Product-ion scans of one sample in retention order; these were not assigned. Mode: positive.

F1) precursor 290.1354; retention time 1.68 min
# Peak m/z;Abund
104.052;112
116.036;64
123.056;109
126.008;147
132.100;86
140.995;70
161.064;89
175.112;51
176.068;86
177.080;93
184.122;96
185.081;73
200.076;64
200.109;73
201.084;77
201.121;99
202.029;67
208.077;128
213.076;109
223.019;57
228.102;163
229.106;54
230.941;83
231.114;86
242.057;67
247.980;102
254.117;236
262.066;86
269.139;93
272.089;70
272.128;999
272.165;96
273.131;109
280.007;57
288.124;185
290.137;964

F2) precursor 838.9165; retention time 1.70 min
# Peak m/z;Abund
175.030;284
193.034;358
220.112;302
264.302;394
281.954;284
286.065;266
312.948;202
331.087;238
332.967;202
356.940;211
358.974;220
374.992;568
375.973;458
383.824;238
395.067;394
404.012;220
405.018;202
411.827;348
431.008;220
451.835;202
453.842;202
476.390;284
500.873;522
528.875;559
529.888;211
560.898;706
584.746;266
593.190;275
602.866;266
602.914;266
644.005;220
645.528;302
730.822;302
803.852;321
821.895;999
822.920;339

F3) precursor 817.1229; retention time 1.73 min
# Peak m/z;Abund
194.081;66
196.093;189
273.933;95
301.932;209
307.088;70
314.959;66
321.108;97
339.948;76
357.951;81
359.965;67
374.981;491
375.980;84
410.825;66
413.812;74
413.853;70
423.793;67
449.023;220
451.834;171
466.044;70
500.877;286
501.884;234
528.873;125
542.887;161
560.902;127
591.919;68
591.955;89
597.752;102
602.907;256
626.777;316
639.765;134
652.972;97
656.804;100
730.823;217
779.878;113
803.880;999
815.016;70

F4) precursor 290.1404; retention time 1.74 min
# Peak m/z;Abund
84.078;65
126.014;118
130.070;81
145.077;53
146.079;60
162.049;65
174.898;43
178.212;83
189.121;148
197.061;55
198.088;81
202.051;48
207.048;53
212.106;60
213.125;43
223.090;73
225.091;58
227.062;53
228.103;126
229.132;93
245.092;196
245.148;176
254.121;262
255.121;55
265.076;45
270.116;154
272.127;914
272.995;93
273.132;166
274.132;91
288.122;146
288.195;50
290.137;999

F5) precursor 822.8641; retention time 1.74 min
# Peak m/z;Abund
249.086;53
273.937;48
283.928;49
301.931;94
321.109;103
357.951;90
362.976;55
374.983;453
403.019;49
411.837;57
431.007;60
435.001;72
449.021;278
451.829;151
466.043;87
500.881;305
501.888;79
528.872;292
542.893;239
560.904;262
575.930;71
591.942;73
602.912;255
603.912;86
607.918;52
626.779;170
639.762;79
652.793;73
652.982;111
656.795;114
657.788;58
730.827;302
779.880;128
803.874;999
804.880;188
805.884;50

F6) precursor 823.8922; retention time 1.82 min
# Peak m/z;Abund
273.934;59
301.928;262
321.109;88
323.948;61
357.958;54
374.983;448
375.982;74
411.836;89
416.995;57
425.813;61
431.007;82
449.017;329
451.825;137
466.048;54
469.842;69
500.879;310
501.886;106
528.875;193
542.892;265
560.902;233
575.928;87
591.946;139
597.737;54
602.914;316
626.778;210
639.758;54
652.779;64
652.971;74
656.782;125
730.826;153
761.864;66
779.876;84
803.878;999
804.882;235
805.887;82
821.889;671

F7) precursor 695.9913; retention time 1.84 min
# Peak m/z;Abund
92.067;69
176.035;153
188.062;66
190.052;69
249.086;359
305.114;99
323.124;519
324.132;100
332.984;89
340.150;141
374.983;169
398.847;101
416.996;66
434.992;93
450.026;153
461.902;83
466.044;216
471.851;94
500.882;82
527.077;619
528.082;210
530.887;102
544.909;75
562.919;999
563.917;111
568.083;107
569.075;90
604.926;481
605.932;153
606.939;88
653.974;798
654.985;201
655.973;65
677.974;276
678.972;149
695.991;988

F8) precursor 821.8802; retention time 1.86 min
# Peak m/z;Abund
301.936;136
339.946;96
357.962;80
362.981;57
374.987;523
375.980;113
411.834;77
413.813;83
425.811;65
431.013;69
435.004;93
448.038;55
449.022;351
451.823;119
469.835;91
500.878;358
501.895;75
514.861;75
528.878;206
542.890;110
560.900;247
575.932;108
591.947;80
602.909;180
626.779;221
639.763;65
640.787;59
652.969;170
653.991;63
656.793;144
670.802;60
730.823;140
779.871;105
803.879;999
804.882;251
821.888;653

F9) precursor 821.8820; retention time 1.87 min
# Peak m/z;Abund
257.942;51
273.935;60
301.931;137
315.950;45
321.106;110
357.962;87
362.979;60
374.985;562
413.821;49
431.010;134
435.003;50
449.019;307
451.823;90
469.842;54
484.838;53
500.881;249
501.891;62
502.887;45
524.877;71
528.874;243
542.891;135
560.906;237
561.903;52
575.930;73
591.953;141
602.906;173
626.773;211
652.790;62
652.973;129
656.785;146
730.819;145
779.877;93
803.876;999
804.882;301
805.883;70
821.890;922

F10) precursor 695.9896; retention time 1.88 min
# Peak m/z;Abund
148.039;50
176.033;189
249.088;393
323.123;672
324.125;215
340.148;170
343.936;49
346.987;54
374.985;321
400.173;48
400.865;60
402.978;59
412.863;57
425.845;57
435.005;283
436.011;58
450.028;66
466.051;247
467.056;70
471.859;94
500.880;87
513.866;62
527.076;581
528.086;112
562.916;814
563.926;87
568.070;60
569.084;71
604.931;759
605.933;94
635.964;71
653.980;982
654.981;299
677.980;421
678.993;82
695.991;999

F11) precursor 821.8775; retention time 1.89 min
# Peak m/z;Abund
273.938;73
301.931;253
321.111;132
329.962;87
356.974;66
357.957;74
374.983;552
375.986;117
411.835;90
413.810;95
431.004;87
434.999;66
449.018;320
450.025;70
451.827;100
469.839;82
484.860;64
500.880;427
501.880;132
514.856;66
528.877;198
542.890;225
560.902;271
575.931;77
591.960;82
602.915;279
603.915;82
626.778;203
652.792;71
652.971;108
656.784;174
730.821;140
779.874;84
803.874;999
804.882;207
821.885;700

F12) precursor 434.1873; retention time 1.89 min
# Peak m/z;Abund
90.036;69
111.073;53
123.057;48
151.083;50
153.100;48
159.066;42
169.098;50
183.154;53
186.098;50
193.079;50
198.030;58
201.065;114
203.081;72
208.058;77
221.999;56
222.956;45
228.030;80
230.131;50
230.823;42
234.076;56
234.135;56
240.168;53
247.983;77
280.146;80
283.087;72
284.121;53
291.184;66
303.215;45
304.116;109
323.158;90
350.180;64
374.432;64
375.158;48
392.185;58
432.158;64
434.189;999

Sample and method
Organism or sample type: Homo sapiens
MS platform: maXis impact HD
Material: stool (fecal swab)
Extract: 90% ethanol-water
Method: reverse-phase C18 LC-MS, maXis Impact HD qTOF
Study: American Gut Phase 1 - Metabolomics
Tags: human, stool, fecal, metabolome
